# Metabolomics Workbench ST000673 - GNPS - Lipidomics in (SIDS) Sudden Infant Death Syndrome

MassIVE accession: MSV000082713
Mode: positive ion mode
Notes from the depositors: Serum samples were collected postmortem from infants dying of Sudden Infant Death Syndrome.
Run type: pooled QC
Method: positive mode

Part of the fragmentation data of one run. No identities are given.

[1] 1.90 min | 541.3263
m/e | I
----- | -----
104.1088 | 812
219.1737 | 1318
225.1867 | 370
281.2490 | 965
317.2693 | 300
321.2106 | 423
339.2899 | 509
393.1698 | 355
457.1976 | 310
469.4030 | 373
481.3538 | 692
487.4079 | 305
488.4174 | 756
501.2318 | 438
504.3447 | 1163
505.4263 | 1684
506.4290 | 2205
511.7904 | 423
523.3775 | 332
523.4390 | 1104
524.4470 | 1004
541.3301 | 10000

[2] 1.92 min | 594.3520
m/e | I
----- | -----
104.1092 | 330
184.0740 | 1023
279.2348 | 143
411.2942 | 146
419.1832 | 144
431.1822 | 155
435.1649 | 364
463.3725 | 153
478.2619 | 229
491.2383 | 119
497.0930 | 1331
523.4510 | 196
534.2936 | 258
534.3347 | 176
535.2813 | 2695
541.4615 | 442
553.1572 | 403
558.4738 | 185
559.4734 | 1597
576.4711 | 286
577.4713 | 291
594.3605 | 10000

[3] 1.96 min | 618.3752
m/e | I
----- | -----
88.0780 | 167
88.1137 | 1331
119.0871 | 193
133.0630 | 63
263.1284 | 76
307.1237 | 56
397.1968 | 72
411.1692 | 51
474.2578 | 53
531.2717 | 575
533.3412 | 216
559.1769 | 184
600.4587 | 72
600.4854 | 77
601.2919 | 57
618.3710 | 10000

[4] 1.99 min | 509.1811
m/e | I
----- | -----
159.0826 | 196
175.0163 | 205
223.0504 | 1512
228.9949 | 313
230.0025 | 471
241.0652 | 161
323.0225 | 279
323.0375 | 186
378.0983 | 302
379.0938 | 806
380.0938 | 1160
380.1306 | 403
397.0373 | 412
397.0644 | 670
435.1712 | 648
436.1358 | 216
436.1628 | 3457
453.1236 | 3203
492.2127 | 230
492.2256 | 1460
492.3830 | 230
509.1821 | 10000

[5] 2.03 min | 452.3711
m/e | I
----- | -----
60.0845 | 119
85.0304 | 366
111.1227 | 70
133.0872 | 97
145.1003 | 116
239.1498 | 518
305.2453 | 105
310.1623 | 85
353.3205 | 113
371.3417 | 70
379.1033 | 117
381.3171 | 188
389.3409 | 513
389.3645 | 71
399.3279 | 432
407.3458 | 170
417.3344 | 1249
435.1624 | 1360
435.3318 | 113
435.3504 | 361
435.3709 | 323
452.3736 | 10000

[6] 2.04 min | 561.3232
m/e | I
----- | -----
59.0653 | 7618
264.2452 | 685
281.1673 | 3178
417.1550 | 2152
473.2655 | 4583
501.2875 | 472
532.3312 | 10000

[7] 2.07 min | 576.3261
m/e | I
----- | -----
88.1134 | 1857
119.0854 | 1367
133.0643 | 256
235.1458 | 103
263.1277 | 577
307.1187 | 163
397.2003 | 596
411.1795 | 301
433.1533 | 141
520.3346 | 140
531.2733 | 3467
574.4783 | 112
576.3246 | 10000

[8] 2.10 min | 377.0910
m/e | I
----- | -----
91.0553 | 194
129.0127 | 318
133.0852 | 215
147.0204 | 1302
175.0163 | 255
195.1233 | 1357
215.1400 | 211
223.0512 | 858
241.0613 | 408
256.9641 | 941
295.1953 | 8940
317.1828 | 242
321.0287 | 3562
336.2210 | 580
377.0919 | 10000

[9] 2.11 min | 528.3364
m/e | I
----- | -----
104.1073 | 262
133.0889 | 103
179.1165 | 99
223.0509 | 131
224.0522 | 97
295.2023 | 79
328.1953 | 84
339.2917 | 76
425.2502 | 133
454.1230 | 79
455.1279 | 429
468.3004 | 80
469.2691 | 3635
472.0991 | 90
485.2676 | 81
510.1865 | 156
511.1900 | 2065
511.4076 | 273
528.3430 | 10000

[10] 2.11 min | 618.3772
m/e | I
----- | -----
88.0764 | 71
88.1133 | 2837
119.0855 | 114
397.1956 | 86
531.2723 | 380
533.3397 | 63
618.3759 | 10000

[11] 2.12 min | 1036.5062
m/e | I
----- | -----
119.0860 | 352
307.1182 | 200
397.1991 | 655
411.1793 | 338
506.3605 | 413
531.2742 | 10000
548.2999 | 4399
1036.5090 | 3206

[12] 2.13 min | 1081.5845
m/e | I
----- | -----
119.0860 | 506
120.0891 | 242
133.0681 | 208
263.1241 | 204
397.1987 | 457
398.2041 | 420
399.2062 | 321
411.1779 | 184
412.1855 | 258
531.2722 | 3188
532.2773 | 7041
533.2805 | 6978
534.2826 | 2957
548.3024 | 1360
549.3046 | 2683
550.3083 | 2693
551.3096 | 1155
553.2535 | 462
591.3431 | 188
592.3301 | 213
825.4652 | 189
1081.5747 | 10000

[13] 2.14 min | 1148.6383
m/e | I
----- | -----
88.1144 | 278
553.2595 | 628
554.2648 | 638
617.4730 | 990
618.3762 | 10000
618.4755 | 1074
1148.6438 | 853

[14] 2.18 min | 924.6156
m/e | I
----- | -----
133.0872 | 217
195.1232 | 3647
377.3247 | 9395
394.3539 | 10000
510.3450 | 300
531.2754 | 1027
546.3543 | 345
553.2457 | 260
668.2683 | 229
847.6136 | 429
864.5150 | 260
864.6148 | 260

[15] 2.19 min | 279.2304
m/e | I
----- | -----
57.0718 | 231
93.0687 | 203
98.9770 | 2101
121.0261 | 545
136.9213 | 253
149.0227 | 10000
158.9969 | 1774
159.0347 | 598
159.1159 | 278
171.0318 | 308
173.0475 | 420
177.9507 | 336
195.1277 | 323
201.0464 | 4193
201.0854 | 238
205.0867 | 1368
219.0181 | 435
219.0553 | 566
219.0888 | 280
262.1595 | 330

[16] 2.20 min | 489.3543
m/e | I
----- | -----
147.0217 | 368
175.0128 | 241
236.1209 | 131
237.1391 | 93
241.0641 | 131
244.9943 | 85
247.1571 | 114
281.0675 | 92
295.2027 | 208
321.0313 | 1343
369.2349 | 210
377.0936 | 3171
407.2921 | 98
429.1548 | 226
429.2660 | 126
432.0852 | 126
433.1548 | 1846
445.3385 | 371
471.3421 | 105
472.3990 | 106
487.8011 | 80
489.3562 | 10000

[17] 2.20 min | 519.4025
m/e | I
----- | -----
104.1099 | 121
143.1560 | 65
146.9832 | 60
171.1089 | 64
239.1618 | 626
263.2563 | 89
295.2275 | 75
303.2316 | 111
314.2771 | 115
321.2397 | 78
399.2159 | 66
437.2096 | 86
459.2020 | 391
459.2495 | 166
460.2528 | 1186
475.3793 | 60
475.4055 | 95
483.3808 | 96
501.3884 | 409
502.2177 | 86
519.4005 | 10000

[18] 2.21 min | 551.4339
m/e | I
----- | -----
119.0855 | 999
120.0893 | 549
133.0678 | 218
238.1700 | 304
295.1951 | 10000
310.1349 | 209
313.2120 | 209
414.1890 | 288
534.2885 | 4397
551.4356 | 7583

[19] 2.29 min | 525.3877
m/e | I
----- | -----
125.0001 | 310
184.0734 | 10000
185.0764 | 2825
507.3632 | 1000

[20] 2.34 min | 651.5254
m/e | I
----- | -----
59.0624 | 923
184.0730 | 10000
185.0765 | 2155
497.3415 | 408
562.3221 | 343
591.3740 | 351
591.4399 | 556
593.4764 | 387
615.4432 | 537
634.3842 | 522
649.3307 | 295
649.3545 | 295
651.5294 | 8373

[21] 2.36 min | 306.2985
m/e | I
----- | -----
57.0742 | 851
71.0871 | 327
85.1026 | 365
89.0613 | 2878
107.0713 | 8535
137.0868 | 247
137.1297 | 247
219.1770 | 625
288.1864 | 269
289.1252 | 449
289.2083 | 538
289.2752 | 10000
306.3013 | 4128

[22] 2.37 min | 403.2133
m/e | I
----- | -----
125.0944 | 295
321.2118 | 6504
343.2065 | 723
362.2340 | 853
403.2138 | 10000

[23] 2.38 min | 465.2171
m/e | I
----- | -----
119.0854 | 391
131.0853 | 847
149.0471 | 378
165.0543 | 627
197.0747 | 921
220.1241 | 4336
223.1482 | 2488
225.0662 | 670
235.1494 | 9897
237.1630 | 2290
251.1438 | 922
281.1149 | 648
299.1207 | 817
311.3183 | 776
313.1338 | 1066
331.1477 | 10000
361.1995 | 770
361.2100 | 999
403.2113 | 360
405.2167 | 787
412.3264 | 463
430.3415 | 574

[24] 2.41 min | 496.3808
m/e | I
----- | -----
89.0607 | 1298
104.1074 | 326
133.0861 | 2308
177.1119 | 1333
184.0733 | 1430
195.1211 | 297
239.1465 | 396
283.1748 | 10000
478.3280 | 444
479.3936 | 2955

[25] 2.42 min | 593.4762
m/e | I
----- | -----
278.2156 | 132
279.2285 | 395
280.2354 | 277
339.2480 | 128
389.3401 | 215
390.3470 | 176
403.3563 | 304
404.3635 | 275
414.3435 | 181
418.3835 | 121
444.3616 | 219
461.3665 | 170
462.3567 | 391
476.3765 | 359
522.4341 | 425
540.4401 | 715
540.4745 | 138
557.4496 | 362
558.4576 | 4553
575.4676 | 1060
576.4664 | 3113
593.4721 | 10000

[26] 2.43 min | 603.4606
m/e | I
----- | -----
321.2105 | 10000
603.4633 | 8428

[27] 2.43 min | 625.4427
m/e | I
----- | -----
59.0640 | 204
104.1076 | 392
184.0727 | 692
343.1950 | 172
507.3696 | 209
524.3699 | 7144
525.3717 | 2401
526.3696 | 919
526.3989 | 244
563.3118 | 563
563.3323 | 185
590.4885 | 339
625.4437 | 10000

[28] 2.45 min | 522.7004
m/e | I
----- | -----
59.0633 | 1490
86.0997 | 899
88.1143 | 3281
104.1072 | 906
163.0126 | 206
166.0641 | 416
175.0166 | 641
184.0753 | 10000
192.9559 | 336
459.2111 | 346
469.3902 | 1049
487.3806 | 2139
491.8043 | 1790
501.3151 | 723
504.3443 | 4637
505.4080 | 1815
505.4367 | 1089

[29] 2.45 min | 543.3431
m/e | I
----- | -----
86.0978 | 109
104.1075 | 819
162.9465 | 117
184.0731 | 106
240.0964 | 109
260.9197 | 52
316.9461 | 88
323.2190 | 89
341.3065 | 289
373.1981 | 70
447.2185 | 134
447.2906 | 99
459.2179 | 357
490.4333 | 87
503.2437 | 143
506.2898 | 269
506.3593 | 1017
507.3679 | 87
513.8074 | 530
514.3112 | 91
541.6120 | 101
543.3442 | 10000

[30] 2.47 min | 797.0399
m/e | I
----- | -----
104.1072 | 355
184.0727 | 537
487.2793 | 1807
506.3635 | 500
524.3703 | 7710
525.3765 | 368
546.3517 | 10000
547.3597 | 723
797.0359 | 2534

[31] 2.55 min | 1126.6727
m/e | I
----- | -----
487.2602 | 552
487.2799 | 632
488.2821 | 954
490.3524 | 599
490.3900 | 590
490.4380 | 679
524.3732 | 758
530.3823 | 2407
531.3807 | 512
532.3389 | 1509
543.3484 | 348
546.3525 | 10000
547.3571 | 3975
548.3535 | 1229
659.2825 | 860
736.4142 | 1381
844.5678 | 1924
861.4936 | 1042
1069.7174 | 4541
1070.7184 | 3804
1095.5969 | 374
1126.6765 | 7612

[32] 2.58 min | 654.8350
m/e | I
----- | -----
337.0241 | 322
393.0864 | 326
525.1796 | 909
526.1835 | 757
581.2427 | 2479
582.2457 | 3171
637.3044 | 5835
638.3076 | 10000

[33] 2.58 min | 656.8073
m/e | I
----- | -----
337.0240 | 463
339.0258 | 235
393.0886 | 372
395.0892 | 298
469.1202 | 203
525.1774 | 878
526.1790 | 394
527.1863 | 1096
528.1902 | 389
581.2412 | 4150
582.2458 | 1071
583.2469 | 4365
584.2485 | 2434
637.3036 | 10000
638.3062 | 1077
639.3117 | 9419
640.3133 | 7520
648.2935 | 371
654.3295 | 1198
656.8087 | 2759

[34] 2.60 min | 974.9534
m/e | I
----- | -----
525.1777 | 218
581.2415 | 1324
582.2462 | 237
637.3032 | 10000
638.3083 | 1669
639.3082 | 689
640.3117 | 317
654.3301 | 2057
655.3350 | 440
659.2852 | 7007
660.2880 | 847
966.4471 | 399
974.9541 | 6396

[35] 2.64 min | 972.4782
m/e | I
----- | -----
525.1776 | 234
581.2432 | 1545
637.3047 | 10000
638.3111 | 1315
654.3318 | 3271
655.3333 | 435
972.4799 | 2277

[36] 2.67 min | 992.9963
m/e | I
----- | -----
356.2842 | 477
462.3646 | 272
525.1910 | 2028
546.3498 | 2365
553.2485 | 595
581.2419 | 7212
620.4922 | 4724
637.3014 | 10000
654.3234 | 1671
659.2772 | 1624
695.3510 | 5776
696.3746 | 334
931.2388 | 771
933.5208 | 386
961.9039 | 784

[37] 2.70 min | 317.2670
m/e | I
----- | -----
81.0717 | 539
83.0833 | 546
88.1174 | 518
98.9797 | 658
102.0935 | 637
109.0952 | 592
119.0903 | 928
121.1020 | 693
133.1034 | 764
161.1340 | 860
245.2280 | 740
256.9656 | 10000
258.2774 | 608
263.2396 | 1176
268.2526 | 619
268.2711 | 774
276.2836 | 786
281.2489 | 3911
282.2489 | 2886
299.2657 | 1362
300.2896 | 1365
317.2636 | 561

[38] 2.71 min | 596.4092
m/e | I
----- | -----
137.0593 | 1326
141.0175 | 210
161.0615 | 145
279.2296 | 305
403.3574 | 6431
427.3547 | 279
468.3575 | 426
525.4687 | 416
543.3665 | 1473
543.4758 | 1100
560.4700 | 142
561.4856 | 4324
578.4927 | 320
579.3798 | 154
579.4973 | 854
596.4155 | 10000

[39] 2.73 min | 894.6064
m/e | I
----- | -----
133.0851 | 219
151.0958 | 4175
347.3163 | 5640
364.3416 | 10000
397.2056 | 230
531.2741 | 2255
553.2568 | 1052
554.2670 | 221
834.3254 | 222
894.5979 | 3967

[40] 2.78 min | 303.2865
m/e | I
----- | -----
88.1206 | 1423
89.0615 | 6437
98.9763 | 1131
107.0729 | 10000
138.9687 | 1786
161.1016 | 1923
180.9751 | 2548
185.0968 | 1546
198.8959 | 1604
222.1898 | 1130
226.1150 | 3798
242.9493 | 2363
243.0505 | 1182
243.1148 | 1772
268.1996 | 2068
268.2379 | 3102
268.2620 | 1241
285.1430 | 1280
285.1931 | 1280
285.2312 | 2560
286.1360 | 4488
286.1507 | 7371

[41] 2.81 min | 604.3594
m/e | I
----- | -----
74.0988 | 1829
88.1150 | 74
119.0866 | 265
323.2768 | 574
324.2788 | 476
397.2098 | 163
455.3281 | 72
487.2685 | 134
519.3199 | 154
531.2667 | 823
531.2924 | 134
533.4633 | 137
544.3438 | 79
544.3743 | 99
544.3875 | 105
546.3530 | 958
563.2346 | 248
563.3871 | 101
569.4419 | 121
586.4084 | 144
587.4684 | 171
604.3615 | 10000

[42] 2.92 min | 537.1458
m/e | I
----- | -----
99.0322 | 2277
181.0107 | 1026
211.0169 | 10000
223.0616 | 1519
229.0339 | 6871
274.9901 | 1265
281.0500 | 426
282.0435 | 854
355.0738 | 1917
371.0962 | 3429
403.2108 | 5361
477.2460 | 3888
481.1571 | 9597
520.1426 | 1160
537.1532 | 1179

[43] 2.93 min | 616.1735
m/e | I
----- | -----
263.2413 | 124
264.2487 | 111
281.2436 | 419
281.2656 | 71
282.2498 | 387
283.2498 | 150
317.2664 | 156
318.2751 | 336
319.2758 | 360
369.3494 | 65
498.1483 | 171
515.3237 | 58
557.1666 | 1104
563.5029 | 111
581.4878 | 154
581.5059 | 154
599.5123 | 443
599.5375 | 104
616.1719 | 10000

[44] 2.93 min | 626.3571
m/e | I
----- | -----
88.1123 | 1689
167.0697 | 149
369.3481 | 79
433.3671 | 2074
504.2769 | 61
566.3689 | 65
591.4536 | 216
591.4833 | 166
609.2733 | 169
609.3986 | 1342
609.5068 | 67
626.3571 | 10000

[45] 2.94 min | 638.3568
m/e | I
----- | -----
59.0626 | 381
88.1146 | 58
100.1120 | 1320
147.1109 | 150
526.1697 | 569
526.9908 | 427
539.2619 | 720
553.2683 | 583
557.4993 | 293
576.3462 | 744
582.2340 | 1421
582.2560 | 2350
585.4821 | 600
603.5004 | 305
621.2798 | 154
621.3150 | 464
621.3519 | 618
638.3543 | 10000

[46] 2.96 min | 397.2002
m/e | I
----- | -----
74.0999 | 399
100.1107 | 619
111.0500 | 163
119.0866 | 4861
123.1148 | 343
133.0675 | 1339
263.1302 | 1631
337.2416 | 568
379.2960 | 301
397.1964 | 10000

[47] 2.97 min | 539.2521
m/e | I
----- | -----
104.1080 | 1596
184.0733 | 10000
185.0738 | 2818
253.1183 | 1113
283.0483 | 505
498.2839 | 670
521.3806 | 9312
522.4195 | 5421
539.2510 | 1824

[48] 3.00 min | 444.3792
m/e | I
----- | -----
57.0712 | 68
59.0630 | 3252
88.1145 | 154
97.0629 | 88
100.1147 | 179
310.2052 | 158
315.1837 | 519
324.2287 | 500
324.2445 | 323
371.1764 | 115
381.3750 | 204
385.2205 | 176
386.3050 | 117
408.3865 | 91
409.2046 | 121
409.3604 | 121
409.3820 | 605
427.2421 | 185
427.3020 | 1130
444.3789 | 10000

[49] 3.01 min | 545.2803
m/e | I
----- | -----
165.0296 | 392
183.0403 | 1214
229.0019 | 2944
321.2436 | 238
379.1075 | 1089
435.1685 | 10000
545.2786 | 4563

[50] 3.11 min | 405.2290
m/e | I
----- | -----
323.2247 | 10000
341.2393 | 247
345.2125 | 244
364.2505 | 1528
405.2273 | 3428

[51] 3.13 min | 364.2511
m/e | I
----- | -----
57.0736 | 396
71.0886 | 274
151.0949 | 233
157.0810 | 204
253.2587 | 431
254.2543 | 336
255.2582 | 723
272.2643 | 571
323.2274 | 10000
327.2901 | 434
328.2905 | 490
329.2609 | 835
329.2964 | 7212
347.3068 | 4983
364.2531 | 542

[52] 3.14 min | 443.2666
m/e | I
----- | -----
309.2102 | 2903
323.2253 | 10000
383.2473 | 2703
443.2646 | 5400

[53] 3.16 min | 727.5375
m/e | I
----- | -----
309.2100 | 1104
323.2257 | 1020
383.2479 | 544
443.2667 | 2321
607.4949 | 1020
667.5150 | 10000
727.5353 | 1283

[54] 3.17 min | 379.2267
m/e | I
----- | -----
151.0931 | 1172
214.9622 | 466
253.1591 | 506
268.1213 | 521
296.1563 | 1367
319.1446 | 852
338.1967 | 10000
362.3304 | 2421

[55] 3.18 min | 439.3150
m/e | I
----- | -----
89.0648 | 65
112.9978 | 406
134.0869 | 79
151.0187 | 84
169.0233 | 1147
170.0300 | 268
239.1418 | 142
240.1583 | 106
250.1465 | 109
336.1776 | 168
338.2041 | 3169
372.2935 | 88
379.2264 | 401
398.2229 | 183
398.2406 | 228
404.3752 | 184
421.3753 | 329
422.2704 | 2283
422.3464 | 94
422.3769 | 141
439.3173 | 10000

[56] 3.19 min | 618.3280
m/e | I
----- | -----
88.1156 | 83
219.1737 | 271
299.1441 | 91
337.2291 | 65
338.2412 | 97
492.3398 | 63
500.2887 | 63
559.1883 | 117
583.4328 | 51
601.3273 | 52
618.3301 | 10000

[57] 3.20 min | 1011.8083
m/e | I
----- | -----
309.2103 | 399
401.2539 | 176
635.5004 | 263
653.5080 | 259
667.5168 | 8457
727.5359 | 1163
1011.8132 | 10000

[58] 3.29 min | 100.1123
m/e | I
----- | -----
53.0429 | 354
55.0582 | 8594
58.0700 | 437
83.0872 | 9551
100.1140 | 10000

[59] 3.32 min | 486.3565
m/e | I
----- | -----
88.1127 | 3071
100.1136 | 1104
101.1151 | 327
117.0643 | 173
117.0925 | 129
135.1135 | 139
323.2200 | 239
323.2314 | 215
325.2187 | 240
327.2921 | 217
399.2411 | 319
407.3862 | 242
433.3826 | 415
433.4044 | 166
444.2552 | 336
445.2553 | 168
451.3531 | 254
451.3786 | 226
451.3958 | 424
469.3479 | 1124
469.4076 | 259
486.3608 | 10000

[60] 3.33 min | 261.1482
m/e | I
----- | -----
98.9748 | 10000
99.9802 | 3031
140.0042 | 1838
141.0034 | 2699
158.9998 | 4453
159.0320 | 3146
159.9959 | 4513
160.0365 | 1309
200.0310 | 732
200.0539 | 1098
200.9433 | 1101
201.0613 | 367
201.0763 | 734
215.1459 | 759
220.0535 | 2303

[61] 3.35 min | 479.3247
m/e | I
----- | -----
59.0635 | 1158
88.0779 | 704
88.1134 | 10000
89.1165 | 2174
323.2205 | 258
391.2999 | 213
419.2337 | 331
461.3999 | 308
479.3216 | 3137

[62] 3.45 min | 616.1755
m/e | I
----- | -----
281.2390 | 105
300.2581 | 84
495.2256 | 72
529.2510 | 149
556.1413 | 153
557.1614 | 1285
599.5145 | 106
616.1731 | 10000

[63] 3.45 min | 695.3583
m/e | I
----- | -----
59.0598 | 420
59.0668 | 336
293.2038 | 374
337.2022 | 267
425.3193 | 450
580.5347 | 5400
633.2092 | 1832
635.4476 | 2019
678.3589 | 379
695.3520 | 10000
